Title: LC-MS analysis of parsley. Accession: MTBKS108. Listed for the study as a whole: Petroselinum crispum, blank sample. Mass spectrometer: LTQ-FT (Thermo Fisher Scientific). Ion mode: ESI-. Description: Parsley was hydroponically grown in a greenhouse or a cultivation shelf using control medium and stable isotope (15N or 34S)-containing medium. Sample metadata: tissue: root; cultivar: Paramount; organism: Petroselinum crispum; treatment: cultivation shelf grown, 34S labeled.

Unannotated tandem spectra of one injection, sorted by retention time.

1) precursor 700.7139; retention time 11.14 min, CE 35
m/z,relative abundance
280.829,30
380.455,25
448.475,203
464.784,23
532.499,651
534.870,90
548.769,32
569.052,27
586.153,22
594.420,45
610.602,39
616.468,1000
617.181,31
655.108,43

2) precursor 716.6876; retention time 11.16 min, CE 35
m/z,relative abundance
380.731,189
464.482,299
533.831,25
547.976,67
548.591,475
550.807,40
588.973,23
602.052,25
632.620,1000
670.686,49

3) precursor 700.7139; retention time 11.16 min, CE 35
m/z,relative abundance
280.867,24
364.677,216
380.724,68
448.499,265
464.361,79
532.546,738
534.731,143
548.573,56
564.915,44
616.462,1000
617.189,28
652.957,43
654.714,105
657.799,21

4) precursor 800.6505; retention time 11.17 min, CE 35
m/z,relative abundance
296.809,47
412.952,21
464.534,175
546.906,21
548.494,422
574.883,31
632.075,222
632.753,375
634.641,60
668.097,23
681.015,25
716.390,1000
754.622,63

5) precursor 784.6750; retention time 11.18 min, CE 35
m/z,relative abundance
364.441,29
448.510,160
450.894,29
509.118,25
532.523,366
600.777,22
616.513,760
618.686,36
633.991,36
654.722,27
700.408,1000
701.269,48
738.152,61
739.006,22

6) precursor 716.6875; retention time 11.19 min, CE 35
m/z,relative abundance
296.862,55
464.500,512
548.533,1000
550.826,48
580.538,92
609.733,72
610.608,121
626.231,72
626.953,87
630.492,61
632.204,669
632.923,625
670.024,62
670.756,102

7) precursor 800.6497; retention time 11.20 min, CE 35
m/z,relative abundance
380.706,102
464.332,149
547.940,62
548.568,565
556.711,168
632.555,990
634.047,124
634.674,62
644.966,36
715.938,375
716.625,1000
754.647,138
758.114,39
782.451,39

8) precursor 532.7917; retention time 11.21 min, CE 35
m/z,relative abundance
196.876,34
280.758,28
286.822,20
297.072,27
393.065,25
434.879,20
445.970,26
446.907,31
448.471,1000
449.099,427
473.004,22
486.761,44

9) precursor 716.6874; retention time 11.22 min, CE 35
m/z,relative abundance
380.273,113
380.970,169
464.077,119
464.714,345
546.876,95
548.534,809
550.850,65
560.616,61
585.180,56
629.720,151
630.633,176
632.113,127
632.715,1000
673.896,64

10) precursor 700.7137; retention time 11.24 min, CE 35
m/z,relative abundance
296.789,74
377.146,65
448.712,172
530.665,100
532.598,1000
534.846,74
536.558,47
548.382,74
567.938,44
603.193,198
614.684,158
616.630,866
654.670,79
682.714,82

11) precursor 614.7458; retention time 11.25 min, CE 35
m/z,relative abundance
364.148,33
412.391,33
440.897,35
444.813,48
448.371,217
449.013,109
464.069,130
530.666,395
532.486,1000
533.087,291
552.888,45
556.623,49
570.774,401
598.961,74

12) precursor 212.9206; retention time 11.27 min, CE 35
m/z,relative abundance
128.858,1000

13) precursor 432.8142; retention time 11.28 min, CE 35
m/z,relative abundance
264.285,315
265.089,124
270.285,79
270.932,486
302.832,247
327.109,303
343.247,170
349.003,431
376.769,1000
386.451,326
387.060,781
409.150,74
414.081,131
415.030,174

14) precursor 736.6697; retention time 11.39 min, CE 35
m/z,relative abundance
524.926,21
566.632,23
568.806,123
650.907,75
652.634,1000
690.801,22
700.620,63
718.452,39

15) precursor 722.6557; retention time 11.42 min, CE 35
m/z,relative abundance
554.841,220
592.413,54
618.398,59
636.214,253
636.834,186
637.691,123
638.681,907
648.784,149
655.626,55
676.605,1000
686.833,110
692.001,147
694.719,84
704.683,923

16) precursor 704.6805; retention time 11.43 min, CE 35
m/z,relative abundance
455.927,93
469.288,90
490.833,91
492.770,116
560.564,103
572.799,97
618.714,139
620.567,1000
630.791,98
644.883,113
645.809,59
650.060,199
658.659,523
686.626,525

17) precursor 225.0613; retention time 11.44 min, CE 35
m/z,relative abundance
88.937,129
152.882,66
179.080,1000
196.961,25

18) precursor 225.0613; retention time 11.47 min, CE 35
m/z,relative abundance
179.083,1000

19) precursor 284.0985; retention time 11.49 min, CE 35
m/z,relative abundance
104.040,600
182.063,1000
186.074,131
200.153,116
223.124,89
225.188,94
238.090,20
240.024,144
256.879,182
265.983,351
266.929,23

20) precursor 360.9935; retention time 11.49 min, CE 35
m/z,relative abundance
180.892,186
224.927,270
256.024,114
276.317,27
277.041,70
315.091,27
331.173,98
342.934,1000

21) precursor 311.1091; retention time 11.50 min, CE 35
m/z,relative abundance
99.037,87
130.899,60
137.154,36
140.896,89
172.954,191
212.962,71
213.990,77
225.180,61
237.199,67
275.141,136
292.914,1000
294.069,507
295.163,109
296.118,35

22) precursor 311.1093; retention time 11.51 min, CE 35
m/z,relative abundance
112.885,127
131.134,123
152.929,23
174.859,104
205.227,50
214.077,112
236.842,60
249.952,68
251.972,37
279.955,92
284.135,40
292.831,1000
294.180,225

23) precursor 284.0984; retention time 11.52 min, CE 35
m/z,relative abundance
100.083,75
104.023,1000
104.891,126
148.004,173
182.098,747
184.082,35
186.096,216
196.998,89
210.890,46
212.957,99
222.963,128
224.950,227
256.908,38
265.750,177

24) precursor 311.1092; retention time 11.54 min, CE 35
m/z,relative abundance
112.977,131
113.964,25
131.020,1000

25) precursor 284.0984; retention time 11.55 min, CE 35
m/z,relative abundance
104.048,31
151.077,66
153.926,82
182.182,702
197.967,22
240.048,166
243.173,89
244.970,21
266.009,1000
269.265,47

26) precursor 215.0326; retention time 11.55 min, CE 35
m/z,relative abundance
130.949,1000
140.039,91
152.982,92
154.025,22

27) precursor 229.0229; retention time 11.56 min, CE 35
m/z,relative abundance
96.881,1000
131.033,256
145.058,22
211.045,76

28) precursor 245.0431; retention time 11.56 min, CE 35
m/z,relative abundance
152.907,1000
171.053,82

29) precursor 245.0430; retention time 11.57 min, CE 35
m/z,relative abundance
152.941,1000
170.946,77

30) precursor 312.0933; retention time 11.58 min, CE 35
m/z,relative abundance
183.125,82
214.110,1000
223.973,62
225.061,308
293.945,126
295.006,87
296.163,21

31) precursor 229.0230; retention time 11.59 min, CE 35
m/z,relative abundance
78.908,62
96.908,1000
131.061,258
145.063,119
211.063,122

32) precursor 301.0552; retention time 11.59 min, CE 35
m/z,relative abundance
113.050,124
131.019,1000
199.929,43
201.227,28
283.206,85

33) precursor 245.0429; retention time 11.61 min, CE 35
m/z,relative abundance
152.915,1000
171.003,72

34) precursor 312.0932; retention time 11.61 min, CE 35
m/z,relative abundance
131.136,54
131.974,61
133.956,21
178.039,30
214.006,1000
223.918,91
225.026,474
266.240,50
268.087,20
272.032,57
294.245,58

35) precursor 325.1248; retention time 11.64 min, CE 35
m/z,relative abundance
132.008,749
145.080,193
183.061,343
193.054,237
226.863,184
236.081,126
236.993,216
252.794,155
263.707,211
265.017,1000
266.021,121
280.959,173
307.149,229
307.899,431

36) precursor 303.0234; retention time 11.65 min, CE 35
m/z,relative abundance
115.003,21
131.931,1000

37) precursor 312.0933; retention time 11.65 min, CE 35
m/z,relative abundance
176.980,43
178.954,28
183.997,60
206.124,36
214.127,1000
222.225,23
223.947,30
224.964,411
252.099,55
265.792,40
268.851,26
273.832,26
294.116,28
294.898,31

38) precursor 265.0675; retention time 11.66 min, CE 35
m/z,relative abundance
96.927,50
128.849,28
131.909,1000
144.993,287
218.987,61
245.093,39
247.010,132

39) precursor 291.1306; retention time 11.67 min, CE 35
m/z,relative abundance
126.933,62
145.001,1000
273.143,81

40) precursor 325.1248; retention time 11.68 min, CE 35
m/z,relative abundance
127.949,170
131.926,204
145.029,1000
178.916,95
183.194,133
193.170,394
226.971,470
234.986,100
236.048,78
265.044,312
279.310,117
281.188,180
283.158,88
307.262,413

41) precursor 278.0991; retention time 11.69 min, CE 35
m/z,relative abundance
115.041,764
152.890,281
161.808,209
204.866,180
207.026,1000
217.028,257
234.088,145
235.112,204
248.129,586
250.173,263
260.134,611

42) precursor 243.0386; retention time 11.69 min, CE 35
m/z,relative abundance
78.907,315
145.073,1000
170.894,25
225.043,341

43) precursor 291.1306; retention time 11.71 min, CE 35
m/z,relative abundance
127.019,26
145.009,1000

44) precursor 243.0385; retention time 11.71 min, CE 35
m/z,relative abundance
78.839,99
96.848,1000
144.975,311
225.078,121

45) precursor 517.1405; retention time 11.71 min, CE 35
m/z,relative abundance
156.839,55
175.013,1000
245.086,91
293.128,28
337.264,108
457.197,106
499.076,22

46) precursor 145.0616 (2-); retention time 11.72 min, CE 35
m/z,relative abundance
108.988,65
126.955,1000
127.972,149

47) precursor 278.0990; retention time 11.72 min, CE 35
m/z,relative abundance
206.908,738
225.007,124
233.249,260
234.289,1000
235.000,159
248.299,230

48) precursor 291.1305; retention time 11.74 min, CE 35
m/z,relative abundance
126.998,35
145.011,1000

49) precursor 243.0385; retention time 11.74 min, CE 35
m/z,relative abundance
78.816,127
96.871,1000
144.993,298
225.058,80

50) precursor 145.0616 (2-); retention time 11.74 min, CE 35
m/z,relative abundance
109.036,54
126.964,1000
127.967,138

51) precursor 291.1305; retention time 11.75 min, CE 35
m/z,relative abundance
145.003,881
146.025,1000
172.923,33
201.999,48
253.087,36
262.023,34

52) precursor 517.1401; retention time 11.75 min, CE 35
m/z,relative abundance
156.882,21
175.074,1000
245.175,61
293.215,34
457.297,89

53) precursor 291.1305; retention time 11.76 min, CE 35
m/z,relative abundance
127.107,26
127.931,63
144.970,1000
146.032,674
274.094,44

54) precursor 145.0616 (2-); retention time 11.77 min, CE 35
m/z,relative abundance
108.996,63
126.980,1000
128.026,155

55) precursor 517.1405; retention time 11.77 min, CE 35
m/z,relative abundance
156.939,53
174.991,1000
337.037,22
457.255,190

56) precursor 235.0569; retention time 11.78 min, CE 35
m/z,relative abundance
98.894,1000
162.907,67
214.761,69
217.064,367

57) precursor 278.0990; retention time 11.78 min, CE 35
m/z,relative abundance
167.907,121
168.769,1000
176.983,159
234.843,993

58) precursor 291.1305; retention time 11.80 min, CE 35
m/z,relative abundance
144.993,1000
146.040,721
273.147,65
274.970,27

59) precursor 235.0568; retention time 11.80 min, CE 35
m/z,relative abundance
88.931,177
98.967,115
128.039,62
191.084,45
207.092,131
214.791,49
216.915,1000
217.870,69
219.023,147

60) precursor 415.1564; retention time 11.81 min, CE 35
m/z,relative abundance
178.961,60
251.901,578
268.999,1000
317.120,51
325.095,113
379.038,87
396.979,895

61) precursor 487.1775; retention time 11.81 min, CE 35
m/z,relative abundance
145.063,772
341.130,1000

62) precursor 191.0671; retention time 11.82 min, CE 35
m/z,relative abundance
90.949,60
92.889,35
110.918,945
129.023,295
145.141,98
147.047,1000
156.059,54
163.138,28
172.943,350

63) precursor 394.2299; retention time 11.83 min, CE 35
m/z,relative abundance
127.060,97
145.066,1000

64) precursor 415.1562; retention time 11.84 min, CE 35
m/z,relative abundance
131.149,53
149.063,77
178.965,81
191.123,21
208.858,116
269.126,1000
397.006,137

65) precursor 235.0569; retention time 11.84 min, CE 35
m/z,relative abundance
98.861,378
151.927,117
191.210,591
191.840,417
207.195,107
217.795,1000

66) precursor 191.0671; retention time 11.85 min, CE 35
m/z,relative abundance
71.030,68
110.993,1000
126.901,102
129.047,183
131.059,91
132.932,60
137.121,66
145.072,512
147.099,207
158.903,113
172.829,178
175.858,266

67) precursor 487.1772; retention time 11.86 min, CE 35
m/z,relative abundance
145.015,785
179.159,45
341.137,1000

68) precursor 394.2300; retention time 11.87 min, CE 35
m/z,relative abundance
126.997,79
145.055,1000

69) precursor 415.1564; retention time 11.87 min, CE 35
m/z,relative abundance
149.002,95
239.064,114
269.034,1000
396.861,132

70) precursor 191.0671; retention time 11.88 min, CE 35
m/z,relative abundance
84.913,296
101.111,242
110.961,847
118.945,26
129.048,289
144.942,665
146.979,1000
163.213,33
173.067,392
175.997,152

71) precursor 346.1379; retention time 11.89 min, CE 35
m/z,relative abundance
109.114,45
127.125,96
128.055,27
145.069,1000
200.008,20
218.168,33
283.107,28
311.074,178
312.223,177
328.317,53
329.186,173

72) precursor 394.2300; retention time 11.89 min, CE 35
m/z,relative abundance
128.023,139
144.970,1000
146.004,544
305.046,43
351.203,58
358.970,46
377.081,169

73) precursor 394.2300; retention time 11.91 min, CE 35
m/z,relative abundance
126.929,78
128.068,23
144.967,1000

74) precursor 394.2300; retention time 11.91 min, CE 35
m/z,relative abundance
127.012,102
128.136,183
145.070,1000
146.060,801
273.096,28
347.292,25
377.114,359

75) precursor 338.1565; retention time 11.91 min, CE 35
m/z,relative abundance
144.988,1000
148.927,127
150.093,132
169.950,308
224.927,108
240.217,265
243.194,67
250.032,391
262.954,392
292.123,355
310.075,138
320.019,85

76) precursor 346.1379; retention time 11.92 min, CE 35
m/z,relative abundance
127.112,58
145.105,1000
310.110,167
311.084,588
312.071,113
315.978,28
328.192,182
328.894,290

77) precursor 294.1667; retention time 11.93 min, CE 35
m/z,relative abundance
111.065,32
132.024,125
144.984,1000
146.882,95
173.944,28
246.249,53

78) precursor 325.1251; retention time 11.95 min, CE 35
m/z,relative abundance
145.008,717
178.927,76
183.083,45
192.969,1000
196.942,31
247.157,90
265.193,297

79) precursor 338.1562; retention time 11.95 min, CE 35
m/z,relative abundance
144.875,1000
150.032,142
154.076,141
183.033,156
194.032,63
222.220,93
240.080,292
250.047,190
292.122,411
320.073,131
320.826,90

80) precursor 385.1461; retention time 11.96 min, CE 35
m/z,relative abundance
145.070,34
148.994,136
179.029,30
221.096,35
238.985,1000

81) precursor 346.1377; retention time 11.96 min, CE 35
m/z,relative abundance
127.001,33
145.075,234
200.104,25
284.984,61
310.132,457
311.134,1000
312.117,41
328.095,372
329.057,111

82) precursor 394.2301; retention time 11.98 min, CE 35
m/z,relative abundance
145.878,91
240.921,58
248.975,20
259.116,367
263.059,28
295.125,47
296.945,124
359.313,29
377.100,1000

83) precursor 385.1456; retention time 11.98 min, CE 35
m/z,relative abundance
130.950,21
145.076,22
148.994,127
179.128,22
221.128,24
238.976,1000
366.896,27

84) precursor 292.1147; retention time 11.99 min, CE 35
m/z,relative abundance
89.127,116
144.948,169
146.011,322
218.256,245
220.132,74
241.892,1000
248.302,445
274.003,130

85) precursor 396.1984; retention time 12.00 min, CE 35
m/z,relative abundance
146.038,577
259.324,52
260.181,188
297.937,185
299.265,151
306.111,143
360.033,191
377.945,1000
378.883,163

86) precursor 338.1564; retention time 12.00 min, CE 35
m/z,relative abundance
126.917,445
145.033,490
145.937,221
179.159,231
180.071,237
197.869,954
200.191,235
200.987,215
222.110,388
240.169,1000
248.197,451
250.027,941
293.982,235
320.003,370

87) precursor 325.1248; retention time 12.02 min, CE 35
m/z,relative abundance
146.031,554
151.099,117
174.888,238
183.079,1000
192.957,538
193.827,560
220.244,250
250.989,267
266.180,260
281.958,68
308.248,135

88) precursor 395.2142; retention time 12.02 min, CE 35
m/z,relative abundance
145.929,21
201.224,24
211.234,51
233.021,34
248.982,36
259.056,296
272.016,54
296.932,77
305.203,64
339.137,24
350.732,57
359.223,50
365.198,37
377.031,1000

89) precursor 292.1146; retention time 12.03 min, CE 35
m/z,relative abundance
146.048,181
175.932,94
187.975,63
193.936,170
200.869,116
202.051,115
220.165,228
223.104,113
242.061,628
262.275,98
274.019,1000

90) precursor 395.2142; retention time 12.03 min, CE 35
m/z,relative abundance
145.946,164
233.784,60
297.912,133
306.003,95
360.039,56
378.086,1000

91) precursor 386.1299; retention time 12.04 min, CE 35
m/z,relative abundance
128.015,106
146.007,1000
148.881,32
239.031,169
240.102,67
281.007,90
298.066,78
